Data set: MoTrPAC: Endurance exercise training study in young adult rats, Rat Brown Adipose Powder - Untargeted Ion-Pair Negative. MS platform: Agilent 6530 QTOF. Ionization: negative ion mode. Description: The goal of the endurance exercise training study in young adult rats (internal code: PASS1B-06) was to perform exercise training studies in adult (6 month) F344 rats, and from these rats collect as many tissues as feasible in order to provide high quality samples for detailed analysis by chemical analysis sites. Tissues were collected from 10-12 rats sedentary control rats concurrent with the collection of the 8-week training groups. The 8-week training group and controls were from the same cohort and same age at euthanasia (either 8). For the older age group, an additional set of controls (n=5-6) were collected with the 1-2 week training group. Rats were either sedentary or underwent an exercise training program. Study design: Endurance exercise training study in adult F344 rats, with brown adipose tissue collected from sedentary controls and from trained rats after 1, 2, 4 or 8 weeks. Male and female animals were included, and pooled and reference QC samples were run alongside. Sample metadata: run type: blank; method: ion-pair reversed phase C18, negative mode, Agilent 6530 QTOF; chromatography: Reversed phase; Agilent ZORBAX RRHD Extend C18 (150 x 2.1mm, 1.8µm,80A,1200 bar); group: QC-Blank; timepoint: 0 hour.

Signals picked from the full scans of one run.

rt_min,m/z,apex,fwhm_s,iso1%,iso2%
2.36,449.982,1.8e3,6,-,-
2.36,785.977,1.6e3,7,-,-
2.36,775.186,1.6e3,5,-,-
2.36,692.077,1.6e3,8,-,-
2.38,617.199,4.2e3,8,-,-
2.38,549.955,3.9e3,11,-,-
2.38,252.048,3.8e3,11,-,-
2.38,588.027,3.8e3,20,47,58
2.38,670.031,3.5e3,18,-,-
2.38,377.208,3.4e3,4,-,-
2.38,576.075,3.2e3,20,-,-
2.38,711.157,2.9e3,6,-,-
2.38,276.026,2.9e3,18,-,-
2.38,654.032,2.9e3,10,-,-
2.38,693.185,2.8e3,6,-,-
2.38,506.023,2.8e3,18,-,-
2.38,534.191,2.7e3,5,-,-
2.38,676.047,2.5e3,21,-,-
2.38,473.068,2.5e3,5,-,-
2.38,472.056,2.5e3,20,-,-
2.38,658.077,2.4e3,19,-,-
2.38,631.150,2.4e3,5,-,-
2.38,717.174,2.4e3,5,-,-
2.38,555.063,2.4e3,6,-,-
2.38,452.191,2.4e3,5,-,-
2.38,451.086,2.2e3,9,-,-
2.38,214.859,2.1e3,57,-,-
2.38,529.080,2.1e3,6,-,-
2.38,572.032,2.1e3,10,-,-
2.38,596.046,2.0e3,8,-,-
2.38,473.162,1.9e3,6,-,-
2.38,569.921,1.8e3,14,-,-
2.38,800.065,1.8e3,7,-,-
2.38,747.122,1.8e3,6,-,-
2.38,612.014,1.7e3,6,-,-
2.38,624.976,1.7e3,11,-,-
2.38,713.060,1.7e3,7,-,-
2.38,713.155,1.6e3,5,-,-
2.38,678.046,1.6e3,5,-,-
2.38,776.011,1.6e3,9,-,-
2.38,705.976,1.6e3,12,-,-
2.38,628.148,1.5e3,5,-,-
2.40,396.068,4.3e3,9,-,-
2.40,622.110,3.8e3,12,-,-
2.40,631.959,3.7e3,19,-,-
2.40,389.163,3.5e3,5,-,-
2.40,391.966,3.3e3,12,-,-
2.40,635.171,3.2e3,6,-,-
2.40,640.080,3.2e3,23,-,-
2.40,375.094,3.1e3,18,-,-
2.40,293.093,3.1e3,10,-,-
2.40,792.052,3.1e3,20,-,-
2.40,594.046,3.1e3,22,-,-
2.40,500.091,3.0e3,12,-,-
2.40,530.285,3.0e3,4,-,-
2.40,611.181,2.9e3,6,-,-
2.40,555.165,2.9e3,5,-,-
2.40,511.108,2.8e3,7,-,-
2.40,459.211,2.8e3,5,-,-
2.40,570.043,2.7e3,10,-,-
2.40,612.290,2.7e3,4,-,-
2.40,633.058,2.6e3,18,-,-
2.40,429.105,2.6e3,7,-,-
2.40,551.053,2.5e3,16,-,-
2.40,547.152,2.4e3,5,-,-
2.40,615.091,2.4e3,8,-,-
2.40,221.085,2.3e3,6,-,-
2.40,605.999,2.3e3,20,-,-
2.40,665.119,2.1e3,4,-,-
2.40,664.103,2.1e3,8,-,-
2.40,607.996,2.1e3,14,-,-
2.40,699.203,2.0e3,4,-,-
2.40,430.036,2.0e3,7,-,-
2.40,631.059,1.9e3,8,-,-
2.40,637.058,1.9e3,5,-,-
2.40,629.044,1.9e3,5,-,-
2.40,767.999,1.8e3,7,-,-
2.40,549.056,1.7e3,8,-,-
2.40,789.960,1.7e3,16,-,-
2.40,539.102,1.7e3,7,-,-
2.40,516.023,1.7e3,7,-,-
2.40,542.988,1.5e3,13,-,-
2.41,716.067,4.3e3,20,37,-
2.41,629.154,3.9e3,7,-,-
2.41,473.969,3.8e3,12,-,-
2.41,494.072,3.2e3,20,-,-
2.41,652.045,3.2e3,10,-,-
2.41,373.993,3.1e3,22,-,-
2.41,393.966,2.8e3,43,-,-
2.41,533.087,2.8e3,8,-,-
2.41,582.095,2.7e3,20,-,-
2.41,529.179,2.7e3,6,-,-
2.41,613.987,2.5e3,31,-,-
2.41,309.963,2.5e3,18,-,-
2.41,607.002,2.3e3,17,-,-
2.41,672.025,2.3e3,17,-,-
2.41,467.951,2.2e3,17,-,-
2.41,812.019,2.1e3,15,-,-
2.41,649.927,2.0e3,7,-,-
2.41,550.060,1.9e3,6,-,-
2.41,309.065,1.8e3,4,-,-
2.41,712.046,1.8e3,8,-,-
2.41,391.070,1.6e3,6,-,-
2.41,771.999,1.6e3,9,-,-
2.41,475.069,1.5e3,10,-,-
2.43,537.999,3.2e3,15,-,-
2.43,418.087,3.0e3,18,-,-
2.43,457.098,2.3e3,23,-,-
2.43,736.035,2.3e3,8,-,-
2.43,810.024,2.1e3,21,-,-
2.43,731.931,2.0e3,15,-,-
2.43,628.046,2.0e3,4,-,-
2.43,774.010,1.9e3,19,-,-
2.43,214.898,1.9e3,7,-,-
2.43,787.974,1.8e3,8,-,-
2.43,131.945,1.6e3,19,-,-
2.45,550.954,3.3e3,15,-,-
2.45,654.841,1.9e3,4,-,-
2.45,256.846,1.6e3,15,-,-
2.46,554.968,2.0e3,70,-,-
2.46,744.992,1.7e3,13,-,-
2.46,546.019,1.6e3,18,-,-
2.46,354.943,1.5e3,9,-,-
2.46,872.951,1.5e3,7,-,-
2.48,633.956,2.8e3,44,-,-
2.48,553.959,1.9e3,10,-,-
2.50,490.833,2.8e3,72,-,-
2.50,630.868,2.1e3,12,-,-
2.50,596.950,2.0e3,28,-,-
2.50,762.963,2.0e3,17,-,-
2.50,898.928,1.7e3,25,-,-
2.50,982.018,1.5e3,7,-,-
2.51,627.018,3.3e3,19,-,-
2.51,428.932,2.7e3,28,-,-
2.51,618.915,2.4e3,6,-,-
2.51,772.911,2.4e3,21,-,-
2.51,628.872,2.3e3,13,-,-
2.51,354.973,2.3e3,7,-,-
2.51,736.917,2.2e3,15,-,-
2.51,392.854,2.0e3,24,-,-
2.51,396.963,1.9e3,10,-,-
2.51,641.966,1.7e3,22,-,-
2.51,587.938,1.7e3,19,-,-
2.51,858.913,1.7e3,15,-,-
2.51,220.995,1.7e3,8,-,-
2.51,707.879,1.5e3,10,-,-
2.53,593.952,3.7e3,27,-,-
2.53,796.960,3.5e3,18,-,-
2.53,636.875,2.8e3,46,-,-
2.53,474.860,2.7e3,32,-,-
2.53,694.912,2.5e3,11,53,-
2.53,774.919,2.4e3,36,53,-
2.53,608.908,2.4e3,27,-,-
2.53,205.846,2.3e3,42,-,-
2.53,639.975,2.3e3,18,-,-
2.53,790.883,2.2e3,17,-,-
2.53,635.949,2.1e3,19,-,-
2.53,629.882,1.9e3,10,-,-
2.53,414.930,1.9e3,8,-,-
2.53,538.925,1.8e3,9,-,-
2.53,237.973,1.7e3,26,-,-
2.53,652.843,1.7e3,7,-,-
2.55,698.938,2.8e3,14,-,-
2.55,740.944,2.7e3,21,-,-
2.55,600.957,2.7e3,21,-,-
2.55,752.897,2.0e3,19,-,-
2.55,642.966,1.8e3,17,-,-
2.55,735.921,1.8e3,22,-,-
2.55,728.846,1.7e3,9,-,-
2.55,780.931,1.6e3,7,-,-
2.55,349.943,1.5e3,15,-,-
2.56,616.927,4.6e3,25,-,-
2.56,738.955,2.9e3,14,-,-
2.56,530.913,2.5e3,39,-,-
2.56,560.964,2.3e3,30,-,-
2.56,712.880,2.0e3,14,-,-
2.56,613.914,1.9e3,19,-,-
2.56,778.916,1.9e3,12,-,-
2.56,540.984,1.8e3,24,-,-
2.56,872.882,1.7e3,15,-,-
2.56,804.975,1.6e3,9,-,-
2.56,854.919,1.6e3,9,-,-
2.58,314.873,3.5e3,68,-,-
2.58,816.924,2.9e3,12,49,-
2.58,452.917,2.8e3,35,-,-
2.58,618.920,2.7e3,25,-,-
2.58,536.908,2.7e3,34,52,-
2.58,756.943,2.6e3,44,58,62
2.58,492.829,2.5e3,28,-,-
2.58,718.879,2.2e3,11,-,-
2.58,568.926,2.0e3,71,-,-
2.58,507.929,1.9e3,23,-,-
2.58,607.908,1.8e3,33,-,-
2.58,449.911,1.8e3,17,-,-
2.58,572.939,1.7e3,18,-,-
2.58,878.965,1.7e3,14,-,-
2.58,689.909,1.7e3,32,-,-
2.58,396.974,1.5e3,9,-,-
2.60,390.860,3.8e3,43,-,-
2.60,692.915,2.9e3,29,-,-
